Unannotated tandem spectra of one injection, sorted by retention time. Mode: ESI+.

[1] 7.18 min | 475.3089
```text
89.060 = 1%
133.085 = 2%
472.301 = 4%
472.801 = 3%
473.347 = 43%
475.307 = 100%
```

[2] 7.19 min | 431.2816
```text
89.059 = 3%
133.086 = 4%
428.270 = 4%
428.773 = 6%
429.321 = 100%
431.282 = 95%
```

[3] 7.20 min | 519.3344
```text
89.060 = 1%
121.063 = 1%
133.086 = 2%
177.114 = 1%
184.071 = 1%
339.293 = 1%
516.327 = 2%
516.829 = 1%
517.374 = 11%
519.334 = 100%
```

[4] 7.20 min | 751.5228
```text
751.523 = 100%
```

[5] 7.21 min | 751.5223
```text
751.522 = 100%
```

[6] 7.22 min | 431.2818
```text
89.060 = 4%
133.086 = 3%
207.058 = 2%
233.073 = 2%
311.299 = 3%
428.269 = 5%
428.772 = 10%
429.277 = 4%
429.319 = 20%
431.281 = 100%
```

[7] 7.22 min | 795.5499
```text
795.549 = 100%
```

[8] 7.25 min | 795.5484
```text
795.549 = 100%
```

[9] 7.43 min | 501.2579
```text
158.980 = 4%
215.044 = 21%
216.046 = 3%
271.071 = 3%
289.082 = 2%
315.061 = 3%
327.132 = 2%
343.127 = 6%
345.144 = 4%
371.122 = 14%
372.121 = 3%
389.130 = 6%
399.189 = 10%
401.206 = 6%
427.185 = 8%
445.195 = 25%
446.204 = 6%
501.258 = 100%
```

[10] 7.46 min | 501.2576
```text
215.046 = 16%
325.195 = 29%
345.138 = 24%
399.187 = 25%
401.204 = 19%
404.321 = 30%
427.184 = 32%
443.341 = 19%
445.193 = 62%
499.293 = 20%
499.353 = 22%
501.260 = 100%
```

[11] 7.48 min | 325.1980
```text
269.134 = 17%
325.197 = 100%
```

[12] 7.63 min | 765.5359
```text
184.074 = 2%
451.266 = 3%
727.957 = 2%
765.535 = 100%
```

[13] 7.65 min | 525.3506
```text
525.351 = 100%
525.422 = 5%
525.850 = 48%
```

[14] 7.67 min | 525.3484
```text
525.351 = 100%
```

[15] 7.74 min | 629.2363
```text
261.109 = 52%
262.112 = 4%
409.126 = 39%
410.128 = 5%
411.127 = 5%
507.190 = 10%
626.004 = 4%
626.683 = 5%
629.235 = 100%
```

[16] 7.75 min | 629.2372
```text
147.115 = 4%
261.110 = 35%
262.114 = 5%
287.090 = 5%
409.124 = 33%
410.127 = 7%
507.196 = 18%
626.347 = 6%
629.237 = 100%
```

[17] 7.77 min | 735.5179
```text
184.073 = 18%
615.420 = 4%
733.447 = 3%
733.506 = 3%
735.521 = 100%
```

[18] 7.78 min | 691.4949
```text
689.378 = 3%
689.482 = 4%
691.497 = 100%
```

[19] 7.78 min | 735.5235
```text
184.072 = 17%
185.078 = 6%
714.381 = 3%
732.487 = 3%
733.500 = 3%
735.524 = 100%
```

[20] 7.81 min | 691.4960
```text
689.422 = 2%
691.496 = 100%
```

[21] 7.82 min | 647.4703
```text
647.469 = 100%
```

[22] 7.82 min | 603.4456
```text
601.419 = 3%
603.447 = 100%
```

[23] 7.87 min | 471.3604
```text
204.147 = 3%
383.329 = 11%
453.336 = 19%
454.334 = 5%
471.363 = 100%
```

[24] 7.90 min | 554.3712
```text
551.370 = 5%
551.631 = 12%
554.372 = 100%
```

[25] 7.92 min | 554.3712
```text
517.330 = 4%
551.641 = 7%
554.370 = 100%
```

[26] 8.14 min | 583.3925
```text
558.013 = 5%
583.390 = 100%
```

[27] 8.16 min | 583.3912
```text
583.393 = 100%
```

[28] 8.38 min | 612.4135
```text
265.120 = 3%
315.098 = 2%
417.241 = 4%
609.345 = 8%
610.342 = 4%
612.415 = 100%
```

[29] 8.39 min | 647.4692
```text
337.102 = 10%
645.468 = 6%
647.470 = 100%
```

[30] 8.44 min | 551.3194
```text
393.195 = 2%
421.196 = 2%
449.253 = 8%
451.268 = 5%
477.244 = 10%
478.259 = 2%
495.258 = 3%
549.309 = 4%
551.319 = 100%
```

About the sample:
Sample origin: Homo sapiens
Mass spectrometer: maXis
Clinical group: pregnant
Material: vaginal swab
Treatment: before probiotic supplement
Method: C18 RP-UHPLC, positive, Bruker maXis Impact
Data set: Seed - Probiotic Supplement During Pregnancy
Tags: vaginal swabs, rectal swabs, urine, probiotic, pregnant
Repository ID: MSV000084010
